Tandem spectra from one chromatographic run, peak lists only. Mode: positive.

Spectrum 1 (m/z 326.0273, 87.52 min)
266.989; 100 / 266.006; 41 / 248.973; 2 / 224.979; 32 / 223.978; 6 / 222.994; 3

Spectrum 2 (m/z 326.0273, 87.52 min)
309.207; 5 / 308.151; 13 / 307.228; 6 / 283.995; 3 / 266.937; 34 / 265.984; 100 / 265.090; 6 / 233.260; 2

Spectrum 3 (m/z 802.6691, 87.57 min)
785.317; 2 / 784.619; 10 / 767.073; 2 / 759.461; 5 / 756.469; 2 / 744.736; 2 / 742.909; 5 / 625.517; 2 / 560.529; 2 / 546.651; 3 / 524.442; 3 / 184.007; 100

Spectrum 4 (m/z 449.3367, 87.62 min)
440.445; 8 / 434.236; 6 / 433.375; 5 / 432.342; 33 / 431.371; 100 / 413.198; 13 / 408.098; 7 / 407.131; 15 / 406.089; 14 / 405.258; 5 / 404.302; 5 / 403.329; 6 / 393.269; 12 / 392.121; 10 / 391.155; 42 / 390.465; 21 / 389.039; 91 / 387.411; 8 / 375.320; 5 / 365.235; 6 / 363.238; 7 / 344.661; 5 / 337.307; 13 / 335.260; 7 / 331.256; 5 / 321.175; 7 / 315.129; 6 / 309.221; 7 / 308.216; 7 / 291.160; 33 / 290.145; 24 / 289.222; 6 / 267.047; 6 / 179.057; 15 / 142.140; 11 / 141.178; 20

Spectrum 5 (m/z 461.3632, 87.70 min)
459.298; 23 / 452.652; 24 / 445.326; 12 / 444.291; 56 / 443.359; 100 / 439.341; 6 / 430.430; 6 / 419.147; 18 / 417.117; 16 / 405.422; 7 / 403.256; 38 / 402.248; 24 / 401.261; 49 / 384.415; 7 / 379.212; 8 / 377.405; 13 / 374.311; 6 / 373.307; 13 / 358.075; 7 / 321.222; 14 / 315.244; 5 / 307.234; 23 / 303.218; 33 / 302.253; 7 / 301.187; 5 / 299.163; 5 / 291.275; 7 / 289.229; 37 / 275.186; 8 / 261.169; 9 / 245.008; 8 / 204.053; 8 / 178.036; 10 / 155.167; 18 / 141.158; 23 / 99.111; 5

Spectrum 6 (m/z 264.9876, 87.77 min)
264.987; 80 / 247.972; 4 / 224.979; 15 / 223.978; 49 / 222.977; 100 / 221.993; 8

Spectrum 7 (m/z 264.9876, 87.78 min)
248.243; 11 / 247.212; 100 / 246.216; 19 / 237.197; 15 / 233.079; 2 / 223.135; 13 / 222.246; 6 / 221.242; 4 / 220.069; 4 / 219.217; 9 / 218.195; 7 / 207.840; 5 / 207.042; 8 / 205.077; 4 / 199.092; 3 / 195.208; 5 / 193.183; 7 / 191.064; 8 / 190.000; 5 / 187.091; 2 / 182.988; 3 / 180.144; 3 / 177.158; 6 / 167.086; 4 / 163.188; 6 / 160.999; 5 / 151.052; 12 / 150.063; 2 / 149.175; 4 / 137.044; 6 / 135.054; 4 / 123.145; 4 / 109.077; 3

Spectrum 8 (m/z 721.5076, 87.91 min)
712.344; 47 / 704.396; 17 / 703.569; 92 / 702.876; 70 / 693.362; 19 / 691.348; 11 / 689.301; 11 / 685.417; 21 / 678.476; 15 / 677.412; 14 / 675.471; 18 / 661.331; 71 / 635.807; 19 / 633.375; 18 / 597.595; 27 / 595.538; 21 / 594.601; 22 / 580.493; 16 / 574.751; 13 / 563.553; 11 / 547.544; 20 / 539.590; 11 / 533.460; 10 / 507.194; 12 / 504.042; 12 / 487.152; 10 / 474.482; 13 / 464.343; 17 / 441.154; 12 / 437.376; 34 / 404.235; 14 / 403.201; 15 / 397.764; 10 / 326.112; 10 / 185.008; 12 / 183.994; 100

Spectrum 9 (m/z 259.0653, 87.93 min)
242.093; 15 / 241.122; 100 / 240.199; 21 / 231.094; 5 / 230.141; 24 / 229.153; 3 / 224.257; 2 / 217.001; 58 / 215.045; 5 / 213.245; 3 / 202.997; 24 / 201.071; 13 / 200.029; 6 / 199.207; 24 / 196.140; 3 / 192.887; 3 / 190.111; 3 / 186.004; 3 / 183.087; 4 / 178.909; 7 / 175.952; 7 / 175.057; 7 / 174.098; 2 / 162.174; 5 / 156.921; 20 / 152.036; 5 / 145.981; 4 / 135.086; 9 / 132.970; 2 / 121.104; 4 / 120.024; 3 / 116.997; 6 / 90.010; 3

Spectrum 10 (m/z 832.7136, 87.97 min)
815.719; 4 / 814.695; 10 / 789.326; 2 / 772.422; 4 / 747.682; 2 / 745.481; 2 / 659.689; 2 / 576.566; 4 / 355.179; 7 / 185.104; 9 / 184.025; 100

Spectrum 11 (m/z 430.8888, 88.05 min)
413.332; 4 / 412.377; 3 / 343.102; 2 / 320.898; 100 / 318.902; 55 / 311.350; 2 / 210.936; 4 / 208.900; 11

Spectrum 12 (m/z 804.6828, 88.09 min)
795.974; 3 / 787.530; 11 / 786.593; 33 / 778.836; 3 / 776.438; 3 / 771.633; 2 / 763.222; 3 / 762.485; 2 / 748.819; 4 / 746.469; 4 / 745.677; 7 / 744.422; 7 / 730.225; 3 / 719.315; 3 / 716.625; 5 / 699.393; 4 / 680.834; 3 / 664.466; 2 / 663.484; 10 / 658.297; 5 / 607.545; 2 / 605.453; 3 / 595.568; 2 / 592.807; 3 / 591.469; 15 / 569.622; 3 / 568.230; 3 / 549.473; 3 / 535.058; 2 / 534.277; 3 / 483.421; 4 / 396.107; 2 / 235.028; 2 / 186.090; 4 / 184.962; 8 / 183.955; 100

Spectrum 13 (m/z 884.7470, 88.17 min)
867.722; 4 / 866.799; 11 / 865.879; 3 / 826.977; 3 / 825.798; 8 / 824.564; 6 / 799.588; 4 / 797.646; 6 / 627.578; 3 / 620.484; 3 / 616.711; 2 / 504.476; 2 / 184.874; 2 / 183.956; 100

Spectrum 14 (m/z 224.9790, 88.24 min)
208.138; 22 / 206.184; 46 / 187.028; 64 / 165.030; 100 / 162.038; 36 / 121.071; 32

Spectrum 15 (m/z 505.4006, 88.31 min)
496.763; 35 / 488.242; 46 / 487.342; 100 / 478.586; 4 / 473.219; 6 / 469.314; 8 / 463.182; 9 / 462.258; 4 / 448.348; 4 / 447.258; 16 / 446.442; 10 / 445.315; 27 / 444.656; 8 / 442.687; 5 / 433.355; 8 / 431.277; 7 / 429.344; 7 / 423.301; 5 / 420.289; 4 / 417.198; 13 / 411.310; 3 / 393.448; 4 / 391.292; 5 / 378.198; 6 / 377.290; 7 / 351.170; 5 / 348.064; 3 / 343.303; 4 / 337.232; 4 / 330.334; 3 / 325.333; 3 / 323.189; 3 / 289.206; 5 / 209.175; 5 / 203.075; 3 / 137.135; 3

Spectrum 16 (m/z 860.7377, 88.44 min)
855.183; 3 / 852.243; 4 / 844.594; 3 / 843.614; 22 / 842.655; 37 / 832.697; 7 / 824.801; 7 / 816.329; 7 / 802.878; 7 / 801.800; 3 / 800.410; 10 / 798.773; 4 / 797.856; 4 / 775.736; 6 / 773.556; 24 / 755.022; 3 / 736.964; 3 / 719.863; 4 / 709.756; 2 / 705.611; 3 / 677.582; 5 / 675.470; 7 / 669.439; 3 / 665.351; 3 / 617.946; 3 / 612.750; 2 / 598.527; 3 / 579.609; 4 / 576.393; 5 / 534.445; 3 / 483.264; 3 / 479.865; 3 / 431.434; 3 / 186.057; 3 / 185.062; 24 / 183.953; 100

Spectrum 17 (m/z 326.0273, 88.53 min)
266.989; 100 / 266.006; 42 / 248.973; 2 / 224.979; 31 / 223.978; 6 / 222.994; 3

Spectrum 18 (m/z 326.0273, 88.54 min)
309.218; 3 / 308.233; 12 / 307.164; 6 / 268.151; 3 / 267.010; 34 / 265.995; 100 / 265.018; 5 / 233.209; 3

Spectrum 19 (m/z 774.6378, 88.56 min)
757.485; 8 / 756.402; 9 / 752.129; 3 / 732.843; 2 / 731.564; 16 / 730.499; 2 / 715.632; 3 / 714.541; 3 / 646.445; 2 / 642.250; 3 / 632.782; 2 / 518.469; 2 / 493.195; 2 / 491.488; 2 / 184.098; 100

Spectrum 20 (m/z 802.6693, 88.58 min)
796.068; 3 / 785.994; 2 / 785.248; 8 / 784.463; 21 / 778.075; 3 / 772.852; 2 / 767.584; 2 / 766.465; 3 / 760.709; 2 / 759.597; 4 / 758.901; 4 / 757.411; 2 / 744.578; 4 / 742.659; 2 / 741.727; 2 / 714.623; 2 / 687.979; 3 / 682.369; 2 / 546.555; 3 / 545.466; 2 / 524.670; 2 / 519.650; 4 / 184.007; 100

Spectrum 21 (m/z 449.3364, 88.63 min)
449.341; 100 / 440.656; 5 / 438.280; 2 / 433.174; 6 / 432.164; 10 / 431.278; 51 / 413.192; 3 / 406.320; 3 / 405.456; 3 / 403.229; 6 / 393.283; 3 / 390.979; 14 / 390.118; 6 / 389.076; 26 / 387.050; 4 / 371.160; 2 / 364.247; 2 / 363.319; 2 / 361.294; 3 / 359.223; 2 / 353.075; 3 / 350.172; 3 / 333.236; 2 / 319.162; 2 / 291.178; 15 / 290.171; 5 / 289.337; 2 / 277.321; 2 / 267.102; 2 / 259.162; 2 / 222.953; 2 / 195.165; 2 / 173.088; 2 / 142.167; 4 / 141.095; 4 / 99.094; 2

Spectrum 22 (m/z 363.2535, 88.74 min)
354.955; 3 / 346.194; 9 / 345.226; 84 / 336.121; 3 / 335.295; 5 / 331.198; 3 / 327.220; 10 / 321.120; 14 / 320.302; 5 / 319.283; 15 / 318.077; 3 / 317.102; 5 / 307.134; 21 / 305.158; 30 / 304.051; 12 / 302.959; 100 / 301.154; 7 / 299.291; 4 / 289.131; 5 / 282.890; 4 / 277.821; 11 / 275.163; 4 / 271.126; 3 / 267.222; 5 / 265.168; 18 / 263.239; 5 / 257.286; 3 / 247.123; 82 / 234.177; 3 / 219.171; 8 / 209.084; 3 / 195.117; 8 / 193.227; 3 / 178.999; 3 / 173.133; 3 / 149.053; 14

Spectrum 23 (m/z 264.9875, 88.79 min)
264.987; 80 / 247.972; 4 / 224.979; 22 / 223.978; 60 / 222.977; 100 / 221.993; 8

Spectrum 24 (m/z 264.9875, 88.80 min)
248.271; 3 / 247.169; 100 / 246.274; 24 / 237.282; 9 / 230.182; 3 / 223.116; 12 / 221.059; 7 / 219.031; 8 / 208.832; 3 / 207.155; 6 / 206.101; 7 / 205.051; 5 / 201.205; 4 / 185.126; 3 / 181.140; 11 / 179.223; 3 / 177.223; 6 / 175.132; 5 / 169.060; 3 / 165.205; 2 / 163.055; 4 / 162.159; 4 / 155.168; 2 / 153.088; 6 / 150.147; 4 / 140.941; 6 / 139.161; 3 / 137.100; 3 / 135.173; 4 / 115.107; 3

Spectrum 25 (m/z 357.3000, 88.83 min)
346.118; 14 / 342.063; 7 / 340.245; 51 / 339.172; 100 / 329.235; 13 / 316.017; 13 / 315.207; 11 / 314.232; 6 / 313.134; 17 / 311.240; 19 / 301.372; 5 / 299.247; 14 / 296.987; 58 / 289.213; 8 / 283.151; 12 / 271.146; 7 / 269.186; 39 / 267.158; 16 / 259.229; 8 / 256.267; 7 / 253.012; 10 / 239.259; 6 / 237.173; 12 / 228.094; 7 / 227.079; 5 / 225.100; 9 / 219.256; 10 / 217.971; 5 / 207.207; 16 / 203.246; 10 / 187.173; 15 / 185.103; 5 / 183.125; 11 / 137.114; 6 / 109.009; 5 / 102.005; 7

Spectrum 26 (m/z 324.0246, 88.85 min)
315.205; 4 / 307.109; 3 / 306.188; 35 / 305.297; 46 / 295.309; 3 / 293.210; 3 / 287.349; 5 / 282.104; 6 / 280.093; 3 / 278.054; 6 / 277.238; 8 / 266.938; 4 / 266.195; 5 / 264.957; 46 / 264.069; 100 / 260.193; 6 / 246.163; 4 / 238.941; 3 / 225.004; 2 / 222.221; 4 / 213.256; 3 / 169.083; 2 / 167.121; 4 / 140.087; 3 / 121.110; 4

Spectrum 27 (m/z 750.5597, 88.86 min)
750.568; 2 / 400.997; 18 / 399.996; 8 / 398.995; 8 / 387.290; 8 / 361.272; 2 / 294.959; 2 / 186.077; 8 / 185.077; 21 / 184.073; 100 / 121.101; 2 / 119.086; 2 / 95.086; 2

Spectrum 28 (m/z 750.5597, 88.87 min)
742.125; 16 / 741.418; 20 / 733.599; 49 / 732.588; 64 / 731.707; 40 / 720.674; 21 / 714.758; 11 / 712.294; 15 / 707.550; 28 / 692.588; 9 / 691.954; 31 / 690.582; 26 / 689.589; 13 / 687.261; 12 / 673.455; 17 / 672.411; 10 / 668.450; 16 / 665.043; 30 / 663.559; 20 / 651.556; 9 / 632.047; 10 / 626.671; 8 / 599.104; 9 / 591.488; 11 / 565.719; 9 / 561.542; 18 / 550.445; 10 / 483.288; 8 / 429.513; 8 / 390.365; 25 / 387.219; 9 / 364.304; 33 / 361.315; 17 / 354.343; 8 / 185.104; 28 / 184.066; 100

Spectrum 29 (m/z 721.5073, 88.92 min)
712.515; 5 / 704.780; 12 / 703.571; 41 / 702.809; 23 / 691.358; 8 / 685.226; 11 / 679.421; 8 / 678.526; 11 / 663.147; 19 / 661.351; 20 / 636.083; 19 / 623.632; 5 / 620.526; 7 / 613.600; 9 / 608.522; 6 / 597.590; 9 / 595.198; 5 / 591.512; 5 / 589.562; 9 / 579.561; 10 / 573.970; 8 / 567.521; 7 / 537.992; 7 / 533.556; 9 / 521.004; 5 / 483.420; 7 / 465.377; 5 / 437.429; 6 / 419.292; 5 / 397.413; 8 / 362.221; 6 / 330.256; 5 / 325.133; 9 / 305.280; 6 / 185.003; 16 / 184.082; 100

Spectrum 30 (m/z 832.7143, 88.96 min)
824.708; 2 / 816.769; 3 / 815.641; 8 / 814.510; 17 / 800.366; 2 / 798.128; 3 / 796.893; 4 / 789.915; 4 / 788.596; 3 / 782.713; 2 / 773.627; 8 / 772.709; 5 / 769.366; 4 / 745.520; 4 / 716.592; 2 / 665.714; 2 / 649.878; 3 / 482.258; 2 / 355.029; 5 / 186.015; 3 / 185.017; 4 / 183.984; 100

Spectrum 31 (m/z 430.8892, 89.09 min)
413.217; 6 / 320.886; 100 / 318.916; 51 / 311.325; 2 / 210.847; 4 / 208.916; 11

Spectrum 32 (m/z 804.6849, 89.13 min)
788.342; 3 / 787.661; 14 / 786.651; 31 / 779.948; 2 / 774.569; 3 / 773.048; 3 / 772.262; 2 / 761.618; 6 / 746.466; 3 / 745.648; 15 / 744.453; 6 / 730.644; 2 / 727.692; 2 / 724.631; 2 / 720.078; 3 / 702.118; 2 / 663.433; 7 / 621.497; 4 / 616.501; 5 / 605.551; 3 / 602.439; 3 / 591.386; 16 / 566.586; 4 / 537.487; 2 / 520.670; 5 / 510.470; 2 / 421.448; 2 / 323.211; 2 / 254.016; 2 / 185.049; 6 / 183.978; 100

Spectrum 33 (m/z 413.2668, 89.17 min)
413.262; 100 / 396.229; 1 / 395.313; 1 / 382.679; 1 / 354.314; 1 / 313.232; 1 / 301.150; 21 / 189.094; 1 / 171.012; 1

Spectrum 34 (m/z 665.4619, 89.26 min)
648.204; 6 / 647.279; 25 / 633.412; 3 / 630.137; 2 / 622.344; 4 / 621.171; 5 / 619.123; 5 / 609.416; 100 / 608.481; 19 / 607.766; 8 / 606.787; 12 / 605.308; 9 / 583.294; 8 / 580.015; 7 / 559.970; 3 / 553.361; 14 / 552.466; 4 / 547.028; 3 / 519.228; 3 / 515.216; 3 / 503.447; 2 / 498.134; 3 / 397.236; 2 / 329.155; 4 / 311.290; 3 / 309.283; 8

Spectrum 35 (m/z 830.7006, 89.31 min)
813.847; 4 / 812.727; 5 / 795.869; 2 / 794.948; 2 / 590.579; 2 / 574.593; 3 / 183.998; 100

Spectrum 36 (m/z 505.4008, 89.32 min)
496.859; 27 / 488.924; 4 / 488.274; 39 / 487.396; 100 / 482.285; 4 / 478.394; 2 / 474.864; 4 / 473.316; 7 / 470.424; 5 / 469.523; 6 / 464.191; 3 / 463.385; 7 / 462.339; 14 / 461.175; 7 / 455.266; 3 / 449.361; 2 / 447.261; 21 / 446.275; 4 / 445.315; 37 / 444.183; 5 / 434.188; 3 / 431.179; 7 / 427.247; 4 / 423.130; 7 / 420.934; 4 / 420.197; 10 / 419.258; 3 / 417.240; 9 / 393.393; 3 / 386.125; 3 / 379.317; 4 / 375.445; 4 / 343.263; 3 / 309.218; 3 / 283.122; 3 / 137.140; 3

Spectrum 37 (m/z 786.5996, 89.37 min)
777.774; 9 / 769.358; 10 / 768.502; 26 / 754.194; 3 / 750.450; 6 / 744.498; 4 / 743.596; 3 / 742.462; 2 / 740.851; 4 / 739.687; 2 / 728.346; 9 / 727.501; 10 / 726.464; 9 / 713.569; 5 / 698.492; 3 / 685.669; 2 / 674.630; 2 / 668.438; 3 / 653.885; 2 / 613.511; 3 / 579.912; 2 / 440.341; 3 / 420.347; 2 / 392.351; 2 / 330.887; 2 / 283.149; 3 / 186.017; 3 / 183.997; 100

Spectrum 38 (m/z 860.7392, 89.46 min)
851.307; 6 / 844.234; 4 / 843.620; 31 / 842.899; 27 / 842.181; 14 / 839.068; 3 / 828.275; 4 / 825.747; 9 / 824.904; 7 / 817.703; 5 / 815.957; 3 / 803.215; 4 / 802.247; 5 / 801.255; 11 / 800.163; 3 / 784.450; 3 / 774.603; 3 / 773.561; 7 / 759.442; 4 / 736.799; 3 / 729.319; 3 / 722.422; 3 / 690.382; 4 / 675.567; 4 / 623.681; 3 / 595.703; 4 / 588.492; 4 / 578.284; 3 / 563.234; 6 / 524.275; 5 / 482.824; 5 / 478.370; 5 / 476.299; 5 / 185.951; 8 / 185.110; 20 / 183.949; 100

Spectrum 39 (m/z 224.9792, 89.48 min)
207.245; 39 / 206.194; 46 / 197.126; 77 / 181.186; 49 / 179.130; 47 / 169.176; 100 / 137.099; 31 / 124.143; 53 / 118.983; 13

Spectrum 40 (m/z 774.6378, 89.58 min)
758.578; 2 / 757.564; 5 / 756.628; 15 / 738.998; 2 / 731.526; 12 / 730.561; 3 / 717.576; 3 / 716.828; 2 / 714.634; 4 / 652.298; 3 / 633.646; 2 / 607.235; 2 / 560.671; 3 / 454.071; 3 / 414.380; 2 / 183.978; 100

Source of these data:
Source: Homo sapiens
Instrument: LTQ Orbitrap Velos
Sample: time: 12 h; method: lipidomics LC-MS/MS, positive mode, C18 column, LTQ Orbitrap Velos; extract: MPLEx chloroform/methanol, organic phase (lipids); treatment: pandemic H1N1 influenza virus (Cal04); material: cultured lung cells, lipid extract; strain: Calu-3
Project: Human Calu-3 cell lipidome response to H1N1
